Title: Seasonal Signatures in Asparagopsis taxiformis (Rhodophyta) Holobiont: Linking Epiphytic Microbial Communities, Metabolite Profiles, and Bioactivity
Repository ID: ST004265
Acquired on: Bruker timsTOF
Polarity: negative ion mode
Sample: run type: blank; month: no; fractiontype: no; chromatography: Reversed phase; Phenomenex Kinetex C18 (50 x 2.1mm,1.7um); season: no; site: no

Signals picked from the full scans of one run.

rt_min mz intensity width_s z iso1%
6.00 325.257 1.2e3 16 - -
6.02 403.289 1.4e3 34 - -
6.16 522.222 1.1e3 13 - -
6.19 425.186 1.4e3 29 - -
6.28 563.249 1.1e3 13 - -
6.31 536.296 1.3e3 14 - -
6.34 406.289 1.4e3 19 - -
6.34 421.281 1.3e3 19 - -
6.36 332.296 1.4e3 24 - -
6.36 391.021 1.4e3 12 - -
6.36 798.551 1.3e3 15 - -
6.39 797.543 1.5e3 13 - -
6.39 641.308 1.4e3 10 - -
6.39 703.299 1.2e3 11 - -
6.43 365.265 1.4e3 26 - -
6.43 680.551 1.4e3 15 - -
6.62 471.225 1.3e3 4 - -
6.64 525.211 1.4e3 9 - -
6.67 487.204 1.4e3 5 - -
6.91 120.949 1.5e3 8 - -
6.94 646.786 1.1e3 11 - -
7.01 668.770 1.3e3 18 - -
7.03 682.771 1.4e3 11 - -
7.03 368.386 1.3e3 12 - -
7.04 534.817 1.4e3 30 - -
7.04 295.908 1.4e3 21 - -
7.06 526.830 1.5e3 19 - -
7.06 654.788 1.2e3 8 - -
7.08 715.756 1.4e3 9 - -
7.08 348.389 1.3e3 13 - -
7.08 694.763 1.2e3 19 - -
7.10 588.797 1.3e3 15 - -
7.10 595.788 1.1e3 12 - -
7.11 441.865 1.2e3 8 - -
7.11 768.736 1.2e3 15 - -
7.13 641.779 1.5e3 26 - -
7.15 648.769 1.5e3 18 - -
7.15 303.909 1.5e3 22 - -
7.15 638.773 1.3e3 8 - -
7.23 503.825 1.4e3 23 - -
7.25 351.891 1.3e3 29 - -
7.39 528.808 1.4e3 8 - -
7.40 449.845 1.3e3 6 - -
7.40 376.866 1.2e3 8 - -
7.47 476.836 1.4e3 7 - -
7.51 503.824 1.3e3 8 - -
7.51 452.817 1.2e3 15 - -
7.56 426.841 1.3e3 28 - -
7.58 195.906 1.2e3 10 - -
7.66 255.234 1.5e3 15 - -
7.66 304.902 1.3e3 11 - -
7.75 260.893 1.2e3 21 - -
7.85 426.842 1.3e3 14 - -
7.92 372.862 1.1e3 6 - -
7.97 450.822 1.2e3 7 - -
8.00 606.781 1.2e3 8 - -
8.06 452.814 1.3e3 10 - -
8.06 522.806 1.2e3 10 - -
8.11 255.233 1.5e3 19 - -
8.11 246.943 1.1e3 13 - -
8.18 556.803 1.3e3 12 - -
8.18 520.816 1.2e3 6 - -
8.42 573.797 1.1e3 7 - -
8.45 503.825 1.5e3 60 - -
8.47 528.803 1.4e3 35 - -
8.47 118.952 1.4e3 4 - -
8.54 330.879 1.3e3 22 - -
8.57 475.821 1.2e3 9 - -
8.59 564.793 1.5e3 40 - -
8.66 447.834 1.3e3 12 - -
8.69 160.950 1.3e3 7 - -
8.87 576.804 1.4e3 26 - -
8.87 528.803 1.4e3 14 - -
8.96 308.885 1.3e3 14 - -
8.96 244.875 1.2e3 10 - -
8.99 116.951 1.5e3 30 - -
9.08 189.943 1.4e3 10 - -
9.08 478.827 1.2e3 5 - -
9.10 474.849 1.4e3 7 - -
9.22 718.760 1.4e3 5 - -
9.22 244.875 1.3e3 14 - -
9.28 114.934 1.3e3 10 - -
9.41 244.876 1.3e3 8 - -
9.58 641.177 1.2e3 16 - -
9.87 284.267 1.4e3 7 - -
9.89 487.205 1.4e3 22 - -
9.90 489.192 1.2e3 15 - -
9.96 419.152 1.4e3 5 - -
10.15 221.155 1.4e3 26 - -
10.28 435.297 1.4e3 29 - -
10.30 419.152 1.4e3 20 - -
10.30 690.581 1.3e3 17 - -
10.37 236.106 1.5e3 38 - -
10.37 447.238 1.4e3 34 - -
10.41 785.670 1.4e3 24 - -
10.41 299.045 1.3e3 21 - -
10.41 948.408 1.3e3 20 - -
10.43 214.835 1.3e3 16 - -
10.45 727.628 1.4e3 15 - -
10.45 690.581 1.4e3 9 - -
